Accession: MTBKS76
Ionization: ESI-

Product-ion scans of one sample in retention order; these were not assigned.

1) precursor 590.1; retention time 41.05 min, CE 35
moz 207.1, int 60 / moz 304.2, int 63 / moz 305.1, int 9 / moz 448.9, int 100 / moz 450.0, int 22 / moz 452.9, int 12 / moz 462.7, int 11 / moz 496.9, int 9 / moz 520.9, int 7 / moz 522.2, int 26 / moz 522.9, int 73 / moz 531.9, int 61 / moz 533.0, int 19 / moz 542.7, int 16 / moz 543.5, int 12 / moz 545.4, int 13 / moz 546.1, int 8 / moz 567.7, int 12

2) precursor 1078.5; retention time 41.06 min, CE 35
moz 917.4, int 3 / moz 1032.3, int 100

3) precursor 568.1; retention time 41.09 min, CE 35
moz 207.0, int 19 / moz 304.0, int 18 / moz 347.9, int 100 / moz 349.0, int 4 / moz 498.8, int 5 / moz 500.8, int 7 / moz 520.7, int 5 / moz 522.0, int 5

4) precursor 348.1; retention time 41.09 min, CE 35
moz 207.0, int 100 / moz 208.0, int 13 / moz 290.9, int 30 / moz 292.9, int 4 / moz 304.0, int 98 / moz 305.0, int 20

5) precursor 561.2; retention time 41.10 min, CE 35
moz 240.0, int 7 / moz 253.2, int 5 / moz 257.1, int 21 / moz 283.1, int 100 / moz 284.1, int 17 / moz 300.3, int 16 / moz 301.1, int 66 / moz 302.1, int 8 / moz 309.1, int 6 / moz 319.0, int 4 / moz 360.1, int 30 / moz 431.1, int 88 / moz 432.1, int 16 / moz 491.4, int 6 / moz 501.4, int 6 / moz 502.8, int 4 / moz 515.0, int 5 / moz 515.7, int 16

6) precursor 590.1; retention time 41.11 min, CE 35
moz 207.1, int 55 / moz 304.0, int 71 / moz 305.1, int 9 / moz 448.9, int 100 / moz 454.9, int 7 / moz 462.9, int 14 / moz 496.7, int 9 / moz 520.4, int 26 / moz 522.2, int 15 / moz 522.9, int 81 / moz 525.1, int 8 / moz 531.8, int 61 / moz 533.0, int 21 / moz 542.9, int 14 / moz 544.6, int 11 / moz 545.2, int 8 / moz 547.0, int 13 / moz 566.7, int 14

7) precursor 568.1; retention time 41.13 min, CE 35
moz 207.0, int 21 / moz 218.9, int 5 / moz 304.1, int 20 / moz 347.8, int 100 / moz 500.9, int 8 / moz 521.3, int 10 / moz 522.9, int 5

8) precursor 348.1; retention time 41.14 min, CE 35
moz 206.9, int 100 / moz 208.0, int 10 / moz 290.9, int 28 / moz 292.9, int 5 / moz 304.0, int 97 / moz 305.1, int 19

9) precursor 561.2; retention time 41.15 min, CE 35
moz 212.0, int 6 / moz 233.0, int 6 / moz 257.1, int 26 / moz 268.0, int 13 / moz 283.0, int 100 / moz 284.0, int 7 / moz 299.9, int 13 / moz 301.0, int 82 / moz 302.1, int 19 / moz 360.1, int 26 / moz 431.0, int 86 / moz 432.1, int 11 / moz 501.2, int 7 / moz 513.3, int 8 / moz 514.1, int 8 / moz 514.9, int 15 / moz 515.8, int 26 / moz 516.9, int 7

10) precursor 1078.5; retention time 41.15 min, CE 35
moz 1032.3, int 100

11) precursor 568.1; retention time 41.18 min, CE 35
moz 207.0, int 15 / moz 304.0, int 20 / moz 347.9, int 100 / moz 349.1, int 3 / moz 498.7, int 3 / moz 500.9, int 8 / moz 521.1, int 4 / moz 521.8, int 5 / moz 522.9, int 5

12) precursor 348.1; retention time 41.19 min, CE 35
moz 207.0, int 100 / moz 208.0, int 11 / moz 290.9, int 29 / moz 304.0, int 98 / moz 305.0, int 19

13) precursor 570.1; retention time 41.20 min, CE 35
moz 207.0, int 30 / moz 220.8, int 7 / moz 304.0, int 26 / moz 304.9, int 5 / moz 347.9, int 100 / moz 348.9, int 39 / moz 350.0, int 6 / moz 434.5, int 5 / moz 463.2, int 4 / moz 500.7, int 11 / moz 501.9, int 6 / moz 502.9, int 9 / moz 511.0, int 5 / moz 513.0, int 4 / moz 523.2, int 6 / moz 524.1, int 9 / moz 525.0, int 4

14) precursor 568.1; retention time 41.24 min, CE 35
moz 207.0, int 19 / moz 304.2, int 17 / moz 347.8, int 100 / moz 348.8, int 4 / moz 500.6, int 15 / moz 508.9, int 3 / moz 510.8, int 3 / moz 520.8, int 8 / moz 521.7, int 6

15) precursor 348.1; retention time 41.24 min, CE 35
moz 207.0, int 97 / moz 208.1, int 14 / moz 290.8, int 27 / moz 292.8, int 5 / moz 304.0, int 100 / moz 305.0, int 18

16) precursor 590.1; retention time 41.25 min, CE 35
moz 207.1, int 63 / moz 208.1, int 9 / moz 304.0, int 78 / moz 305.0, int 17 / moz 348.8, int 10 / moz 448.9, int 100 / moz 449.9, int 15 / moz 464.9, int 6 / moz 481.4, int 9 / moz 520.6, int 20 / moz 522.3, int 27 / moz 522.9, int 61 / moz 531.8, int 60 / moz 532.8, int 23 / moz 543.1, int 14 / moz 544.1, int 14 / moz 545.0, int 8 / moz 568.8, int 8

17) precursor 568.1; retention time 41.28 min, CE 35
moz 207.0, int 17 / moz 218.9, int 3 / moz 304.1, int 14 / moz 347.8, int 100 / moz 348.9, int 6 / moz 416.2, int 4 / moz 498.9, int 4 / moz 500.6, int 7 / moz 511.1, int 4 / moz 521.3, int 5 / moz 522.3, int 5 / moz 523.1, int 5

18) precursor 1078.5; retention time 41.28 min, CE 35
moz 916.5, int 3 / moz 1030.2, int 4 / moz 1032.3, int 100

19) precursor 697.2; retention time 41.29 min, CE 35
moz 304.1, int 21 / moz 347.9, int 100 / moz 538.0, int 41 / moz 541.2, int 12 / moz 582.2, int 19 / moz 593.0, int 49 / moz 594.0, int 23 / moz 599.2, int 70 / moz 600.0, int 14 / moz 619.0, int 50 / moz 638.8, int 37 / moz 640.8, int 45 / moz 649.0, int 15 / moz 649.6, int 16 / moz 651.2, int 66 / moz 652.1, int 15 / moz 653.1, int 39 / moz 654.1, int 15

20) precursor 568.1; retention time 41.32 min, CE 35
moz 207.0, int 17 / moz 219.0, int 6 / moz 304.1, int 23 / moz 324.9, int 3 / moz 347.8, int 100 / moz 348.7, int 3 / moz 499.0, int 6 / moz 508.9, int 6 / moz 509.9, int 4 / moz 522.2, int 5 / moz 523.6, int 4

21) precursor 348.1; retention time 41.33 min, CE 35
moz 207.0, int 86 / moz 208.0, int 13 / moz 290.8, int 27 / moz 293.0, int 4 / moz 304.0, int 100 / moz 305.0, int 18

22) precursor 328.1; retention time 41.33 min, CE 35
moz 282.1, int 100 / moz 283.0, int 10 / moz 284.8, int 8

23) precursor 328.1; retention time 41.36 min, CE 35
moz 282.1, int 100 / moz 282.9, int 8 / moz 284.9, int 7

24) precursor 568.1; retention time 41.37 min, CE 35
moz 207.0, int 18 / moz 219.0, int 4 / moz 304.1, int 15 / moz 347.8, int 100 / moz 348.9, int 7 / moz 432.8, int 4 / moz 500.7, int 4 / moz 521.5, int 9 / moz 522.9, int 3

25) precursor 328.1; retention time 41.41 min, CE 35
moz 282.1, int 100 / moz 282.9, int 11 / moz 284.9, int 8

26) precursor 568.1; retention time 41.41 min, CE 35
moz 207.0, int 20 / moz 218.7, int 4 / moz 304.1, int 21 / moz 347.8, int 100 / moz 349.0, int 4 / moz 432.7, int 4 / moz 500.7, int 8 / moz 521.5, int 12 / moz 522.9, int 5 / moz 534.1, int 3

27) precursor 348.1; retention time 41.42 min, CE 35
moz 206.9, int 98 / moz 208.0, int 13 / moz 290.9, int 26 / moz 304.0, int 100 / moz 305.0, int 17

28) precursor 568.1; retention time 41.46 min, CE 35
moz 207.0, int 24 / moz 218.9, int 4 / moz 304.0, int 15 / moz 347.9, int 100 / moz 348.9, int 4 / moz 432.7, int 3 / moz 484.7, int 4 / moz 498.6, int 4 / moz 499.8, int 4 / moz 500.7, int 4 / moz 520.9, int 6 / moz 522.0, int 5 / moz 522.8, int 7 / moz 534.3, int 3 / moz 549.0, int 5

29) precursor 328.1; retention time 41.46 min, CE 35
moz 282.1, int 100 / moz 282.9, int 15 / moz 284.8, int 14

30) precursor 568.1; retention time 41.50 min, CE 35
moz 207.0, int 13 / moz 218.8, int 4 / moz 304.1, int 18 / moz 347.8, int 100 / moz 348.9, int 3 / moz 520.8, int 4 / moz 521.9, int 6

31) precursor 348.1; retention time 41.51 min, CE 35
moz 207.0, int 100 / moz 208.1, int 11 / moz 290.9, int 28 / moz 304.0, int 93 / moz 305.0, int 18

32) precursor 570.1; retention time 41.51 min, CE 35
moz 207.0, int 25 / moz 304.0, int 6 / moz 305.8, int 6 / moz 347.8, int 100 / moz 348.9, int 35 / moz 350.0, int 6 / moz 433.1, int 4 / moz 500.7, int 7 / moz 501.9, int 8 / moz 502.9, int 9 / moz 522.2, int 3 / moz 522.9, int 5 / moz 523.8, int 6 / moz 524.7, int 4 / moz 525.9, int 4 / moz 527.1, int 4

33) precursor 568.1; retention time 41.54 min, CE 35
moz 207.1, int 19 / moz 218.9, int 5 / moz 304.1, int 21 / moz 347.8, int 100 / moz 498.8, int 4 / moz 500.5, int 10 / moz 509.8, int 3 / moz 521.3, int 8 / moz 524.4, int 4

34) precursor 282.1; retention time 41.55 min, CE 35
moz 119.0, int 100 / moz 134.1, int 28 / moz 136.1, int 14 / moz 145.0, int 93 / moz 146.0, int 8 / moz 161.9, int 48 / moz 223.0, int 40 / moz 224.9, int 16 / moz 236.8, int 88 / moz 237.8, int 7 / moz 238.8, int 25 / moz 239.6, int 5 / moz 240.2, int 10 / moz 263.0, int 23 / moz 263.9, int 8 / moz 265.1, int 60 / moz 266.1, int 11 / moz 267.1, int 10

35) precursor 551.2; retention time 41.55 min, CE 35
moz 163.0, int 54 / moz 183.1, int 10 / moz 225.1, int 11 / moz 243.2, int 28 / moz 285.1, int 18 / moz 325.1, int 17 / moz 366.9, int 10 / moz 387.1, int 42 / moz 388.0, int 10 / moz 415.9, int 39 / moz 482.8, int 23 / moz 483.9, int 18 / moz 504.6, int 13 / moz 505.7, int 100 / moz 506.8, int 29 / moz 532.4, int 12 / moz 533.2, int 64 / moz 534.1, int 26

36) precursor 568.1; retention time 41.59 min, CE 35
moz 207.1, int 16 / moz 218.9, int 4 / moz 304.0, int 13 / moz 347.8, int 100 / moz 499.9, int 5 / moz 500.8, int 5 / moz 521.8, int 5 / moz 523.1, int 3

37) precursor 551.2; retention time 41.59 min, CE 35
moz 162.9, int 42 / moz 243.2, int 33 / moz 285.3, int 12 / moz 291.1, int 11 / moz 325.1, int 18 / moz 367.2, int 13 / moz 369.1, int 11 / moz 386.9, int 27 / moz 388.1, int 17 / moz 416.0, int 24 / moz 481.7, int 11 / moz 482.3, int 12 / moz 483.9, int 12 / moz 504.3, int 24 / moz 505.6, int 100 / moz 506.8, int 36 / moz 533.0, int 64 / moz 534.0, int 24

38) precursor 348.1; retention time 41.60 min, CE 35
moz 206.9, int 100 / moz 208.1, int 13 / moz 290.8, int 26 / moz 304.0, int 99 / moz 305.0, int 19

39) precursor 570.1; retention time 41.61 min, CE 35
moz 207.0, int 18 / moz 304.1, int 24 / moz 305.1, int 4 / moz 327.0, int 4 / moz 347.8, int 100 / moz 348.9, int 26 / moz 349.8, int 9 / moz 433.6, int 4 / moz 499.8, int 3 / moz 500.8, int 6 / moz 502.6, int 11 / moz 523.0, int 7 / moz 523.7, int 17 / moz 524.7, int 3

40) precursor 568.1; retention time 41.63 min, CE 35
moz 207.1, int 20 / moz 218.9, int 5 / moz 304.0, int 19 / moz 347.9, int 100 / moz 432.7, int 4 / moz 500.7, int 6 / moz 520.9, int 5 / moz 521.9, int 4 / moz 522.6, int 5 / moz 548.1, int 3

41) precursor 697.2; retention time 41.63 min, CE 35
moz 304.1, int 8 / moz 347.9, int 45 / moz 537.8, int 17 / moz 581.9, int 10 / moz 593.2, int 28 / moz 594.0, int 9 / moz 599.3, int 34 / moz 601.5, int 11 / moz 619.1, int 30 / moz 628.5, int 8 / moz 630.0, int 14 / moz 638.7, int 18 / moz 640.6, int 34 / moz 650.2, int 12 / moz 651.2, int 100 / moz 652.3, int 51 / moz 653.2, int 26 / moz 679.1, int 10

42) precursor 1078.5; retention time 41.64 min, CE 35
moz 741.3, int 7 / moz 742.1, int 4 / moz 1032.2, int 100

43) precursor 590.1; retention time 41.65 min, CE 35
moz 206.9, int 73 / moz 304.1, int 100 / moz 305.3, int 9 / moz 444.4, int 7 / moz 449.0, int 99 / moz 450.0, int 15 / moz 452.2, int 8 / moz 453.8, int 13 / moz 496.7, int 8 / moz 520.5, int 18 / moz 521.8, int 19 / moz 522.7, int 79 / moz 531.9, int 66 / moz 532.9, int 32 / moz 543.1, int 13 / moz 543.8, int 21 / moz 544.9, int 14 / moz 567.2, int 19

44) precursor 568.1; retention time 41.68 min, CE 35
moz 207.0, int 18 / moz 304.1, int 12 / moz 347.8, int 100 / moz 498.7, int 3 / moz 521.7, int 10

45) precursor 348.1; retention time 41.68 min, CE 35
moz 207.0, int 100 / moz 208.1, int 13 / moz 290.9, int 26 / moz 292.9, int 7 / moz 304.1, int 100 / moz 305.1, int 21

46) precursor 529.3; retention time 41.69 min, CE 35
moz 163.0, int 7 / moz 178.9, int 18 / moz 247.1, int 29 / moz 392.9, int 6 / moz 409.2, int 66 / moz 416.9, int 5 / moz 427.2, int 32 / moz 428.2, int 6 / moz 429.0, int 7 / moz 460.1, int 35 / moz 460.8, int 100 / moz 461.8, int 20 / moz 470.4, int 46 / moz 472.9, int 17 / moz 481.9, int 18 / moz 482.9, int 16 / moz 485.0, int 43 / moz 509.0, int 5

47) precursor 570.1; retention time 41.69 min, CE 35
moz 207.0, int 23 / moz 208.0, int 7 / moz 304.1, int 10 / moz 305.2, int 4 / moz 347.8, int 100 / moz 348.9, int 42 / moz 350.1, int 6 / moz 416.4, int 6 / moz 432.7, int 4 / moz 442.2, int 3 / moz 500.9, int 6 / moz 502.8, int 13 / moz 522.8, int 4 / moz 523.8, int 6 / moz 524.8, int 3 / moz 550.5, int 5

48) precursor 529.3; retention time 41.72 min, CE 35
moz 178.9, int 39 / moz 247.2, int 22 / moz 348.0, int 6 / moz 409.2, int 32 / moz 410.2, int 8 / moz 427.2, int 45 / moz 428.2, int 10 / moz 460.6, int 100 / moz 461.8, int 26 / moz 470.1, int 15 / moz 471.0, int 13 / moz 471.8, int 4 / moz 472.8, int 19 / moz 481.8, int 10 / moz 483.0, int 15 / moz 484.0, int 6 / moz 485.0, int 20 / moz 505.5, int 4

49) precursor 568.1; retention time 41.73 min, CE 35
moz 207.0, int 19 / moz 304.1, int 20 / moz 347.8, int 100 / moz 498.8, int 3 / moz 523.0, int 10 / moz 528.9, int 3

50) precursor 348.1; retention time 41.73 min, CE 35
moz 206.9, int 97 / moz 207.9, int 13 / moz 290.9, int 29 / moz 304.0, int 100 / moz 305.0, int 19

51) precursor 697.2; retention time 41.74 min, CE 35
moz 304.1, int 12 / moz 347.9, int 61 / moz 494.1, int 13 / moz 537.8, int 16 / moz 593.0, int 44 / moz 594.1, int 20 / moz 599.2, int 61 / moz 600.5, int 15 / moz 618.9, int 29 / moz 620.0, int 16 / moz 629.6, int 18 / moz 637.5, int 16 / moz 640.8, int 33 / moz 650.5, int 33 / moz 651.3, int 100 / moz 652.3, int 48 / moz 653.2, int 41 / moz 654.0, int 16

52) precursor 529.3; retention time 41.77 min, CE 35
moz 161.0, int 6 / moz 178.8, int 41 / moz 189.0, int 5 / moz 247.2, int 23 / moz 265.2, int 6 / moz 347.8, int 10 / moz 367.3, int 8 / moz 409.2, int 23 / moz 427.2, int 82 / moz 428.2, int 9 / moz 459.9, int 16 / moz 460.9, int 100 / moz 461.8, int 11 / moz 470.9, int 24 / moz 481.6, int 9 / moz 482.7, int 12 / moz 483.8, int 20 / moz 485.1, int 23

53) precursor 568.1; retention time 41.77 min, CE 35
moz 207.1, int 12 / moz 304.1, int 15 / moz 347.9, int 100 / moz 348.9, int 4 / moz 500.5, int 4 / moz 520.7, int 6 / moz 521.8, int 6 / moz 522.5, int 3

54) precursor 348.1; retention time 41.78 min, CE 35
moz 207.0, int 94 / moz 208.0, int 12 / moz 290.9, int 26 / moz 304.0, int 100 / moz 305.0, int 18

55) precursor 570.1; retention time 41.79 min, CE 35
moz 207.1, int 14 / moz 304.1, int 11 / moz 305.1, int 6 / moz 347.8, int 100 / moz 348.9, int 24 / moz 350.0, int 9 / moz 434.7, int 4 / moz 500.7, int 6 / moz 502.5, int 10 / moz 522.8, int 13 / moz 523.9, int 10 / moz 525.0, int 9

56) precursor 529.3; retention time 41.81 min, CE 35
moz 161.1, int 6 / moz 178.9, int 53 / moz 180.1, int 10 / moz 189.2, int 7 / moz 247.1, int 18 / moz 348.1, int 8 / moz 367.2, int 6 / moz 427.1, int 100 / moz 428.2, int 21 / moz 460.1, int 17 / moz 460.8, int 55 / moz 461.8, int 16 / moz 469.6, int 11 / moz 470.7, int 20 / moz 473.0, int 8 / moz 482.7, int 8 / moz 483.6, int 13 / moz 485.1, int 17

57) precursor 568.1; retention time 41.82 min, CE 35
moz 206.9, int 18 / moz 218.9, int 4 / moz 304.1, int 17 / moz 347.8, int 100 / moz 348.7, int 9 / moz 484.9, int 4 / moz 498.5, int 4 / moz 501.0, int 4 / moz 508.9, int 5 / moz 520.9, int 6 / moz 521.8, int 5 / moz 523.0, int 5

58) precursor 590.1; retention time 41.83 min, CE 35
moz 207.0, int 28 / moz 208.0, int 13 / moz 304.0, int 65 / moz 305.2, int 21 / moz 429.0, int 15 / moz 448.8, int 100 / moz 449.9, int 12 / moz 452.7, int 9 / moz 522.9, int 60 / moz 529.1, int 11 / moz 531.9, int 44 / moz 533.0, int 10 / moz 543.0, int 19 / moz 544.0, int 17 / moz 545.2, int 27 / moz 552.2, int 11 / moz 566.8, int 13 / moz 567.6, int 10

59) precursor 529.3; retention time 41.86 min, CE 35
moz 160.9, int 12 / moz 179.0, int 57 / moz 247.0, int 27 / moz 248.2, int 8 / moz 427.1, int 100 / moz 428.2, int 17 / moz 459.7, int 5 / moz 460.7, int 71 / moz 461.6, int 13 / moz 469.2, int 4 / moz 470.8, int 19 / moz 472.7, int 12 / moz 482.8, int 19 / moz 483.8, int 6 / moz 484.9, int 26 / moz 486.1, int 4 / moz 491.2, int 7 / moz 500.1, int 4

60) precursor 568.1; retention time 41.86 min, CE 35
moz 207.1, int 21 / moz 304.0, int 17 / moz 347.8, int 100 / moz 349.0, int 6 / moz 416.4, int 5 / moz 432.7, int 3 / moz 485.1, int 3 / moz 500.7, int 7 / moz 508.8, int 4 / moz 510.7, int 6 / moz 520.8, int 10 / moz 521.7, int 11 / moz 523.1, int 13 / moz 524.8, int 4 / moz 549.1, int 5

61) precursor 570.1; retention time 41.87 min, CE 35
moz 207.1, int 19 / moz 220.9, int 3 / moz 304.1, int 14 / moz 305.1, int 4 / moz 347.8, int 100 / moz 348.8, int 30 / moz 350.0, int 8 / moz 432.8, int 5 / moz 500.9, int 4 / moz 502.9, int 8 / moz 509.1, int 4 / moz 510.9, int 5 / moz 522.9, int 16 / moz 523.9, int 17 / moz 524.8, int 9 / moz 526.7, int 5

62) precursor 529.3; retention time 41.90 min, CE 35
moz 160.9, int 9 / moz 179.0, int 54 / moz 189.2, int 10 / moz 247.1, int 23 / moz 402.8, int 4 / moz 427.1, int 87 / moz 428.1, int 18 / moz 459.8, int 17 / moz 460.8, int 100 / moz 461.9, int 14 / moz 469.8, int 8 / moz 470.8, int 14 / moz 472.1, int 5 / moz 481.6, int 7 / moz 482.7, int 17 / moz 483.9, int 11 / moz 485.1, int 12 / moz 511.2, int 5

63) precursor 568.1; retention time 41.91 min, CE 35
moz 207.0, int 20 / moz 219.0, int 5 / moz 304.1, int 17 / moz 347.9, int 100 / moz 348.9, int 5 / moz 500.2, int 5 / moz 521.1, int 12 / moz 522.9, int 17 / moz 550.4, int 3

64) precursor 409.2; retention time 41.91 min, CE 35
moz 119.1, int 7 / moz 163.0, int 100 / moz 164.0, int 5 / moz 266.8, int 4 / moz 341.0, int 7 / moz 362.9, int 4 / moz 363.9, int 6 / moz 365.0, int 4

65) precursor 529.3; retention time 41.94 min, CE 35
moz 160.9, int 15 / moz 179.1, int 58 / moz 188.9, int 9 / moz 247.0, int 17 / moz 427.2, int 88 / moz 428.1, int 13 / moz 460.1, int 36 / moz 460.8, int 100 / moz 461.8, int 35 / moz 464.7, int 6 / moz 470.0, int 25 / moz 471.0, int 42 / moz 473.0, int 15 / moz 481.6, int 22 / moz 482.8, int 44 / moz 483.8, int 15 / moz 485.0, int 14 / moz 486.4, int 9

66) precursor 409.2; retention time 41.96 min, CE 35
moz 119.0, int 7 / moz 163.0, int 100 / moz 164.1, int 13 / moz 267.0, int 5 / moz 304.1, int 6 / moz 320.0, int 6 / moz 340.7, int 6 / moz 361.9, int 3 / moz 362.9, int 4 / moz 363.9, int 6 / moz 364.9, int 5

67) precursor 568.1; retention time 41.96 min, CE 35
moz 207.1, int 26 / moz 219.0, int 5 / moz 304.1, int 22 / moz 347.9, int 100 / moz 349.0, int 4 / moz 432.7, int 4 / moz 498.6, int 5 / moz 499.3, int 4 / moz 500.6, int 11 / moz 510.7, int 8 / moz 521.0, int 22 / moz 521.9, int 8 / moz 522.9, int 19

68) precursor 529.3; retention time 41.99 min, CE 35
moz 179.0, int 14 / moz 247.0, int 6 / moz 265.0, int 6 / moz 401.2, int 6 / moz 427.0, int 23 / moz 428.3, int 6 / moz 460.0, int 22 / moz 460.8, int 100 / moz 462.0, int 21 / moz 467.2, int 5 / moz 469.8, int 20 / moz 470.7, int 29 / moz 472.2, int 8 / moz 481.9, int 9 / moz 482.7, int 27 / moz 483.8, int 8 / moz 486.7, int 6 / moz 511.7, int 10

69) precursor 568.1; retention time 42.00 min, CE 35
moz 207.1, int 22 / moz 304.2, int 26 / moz 323.0, int 3 / moz 347.8, int 100 / moz 484.9, int 5 / moz 498.9, int 6 / moz 499.7, int 3 / moz 500.9, int 6 / moz 508.7, int 5 / moz 521.1, int 18 / moz 522.0, int 5 / moz 523.0, int 15

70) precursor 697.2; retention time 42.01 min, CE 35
moz 207.1, int 26 / moz 303.9, int 51 / moz 347.9, int 100 / moz 494.1, int 25 / moz 538.2, int 22 / moz 593.0, int 84 / moz 593.8, int 21 / moz 599.2, int 77 / moz 601.4, int 31 / moz 619.1, int 66 / moz 638.7, int 30 / moz 639.8, int 30 / moz 640.7, int 59 / moz 649.2, int 26 / moz 649.9, int 33 / moz 651.0, int 64 / moz 652.3, int 95 / moz 653.3, int 62

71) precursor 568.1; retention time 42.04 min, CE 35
moz 207.0, int 15 / moz 218.9, int 3 / moz 304.0, int 18 / moz 347.9, int 100 / moz 349.0, int 5 / moz 500.9, int 3 / moz 521.1, int 16 / moz 522.0, int 7 / moz 523.1, int 10

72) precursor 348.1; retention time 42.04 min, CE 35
moz 207.0, int 100 / moz 208.0, int 14 / moz 290.8, int 28 / moz 304.0, int 100 / moz 305.0, int 19

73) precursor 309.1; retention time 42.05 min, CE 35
moz 178.9, int 8 / moz 218.8, int 10 / moz 263.0, int 100 / moz 264.1, int 10 / moz 291.0, int 5

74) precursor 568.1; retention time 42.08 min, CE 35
moz 207.0, int 15 / moz 218.8, int 7 / moz 304.0, int 19 / moz 347.3, int 4 / moz 348.0, int 100 / moz 349.0, int 5 / moz 501.0, int 7 / moz 520.9, int 13 / moz 522.0, int 7 / moz 523.0, int 8
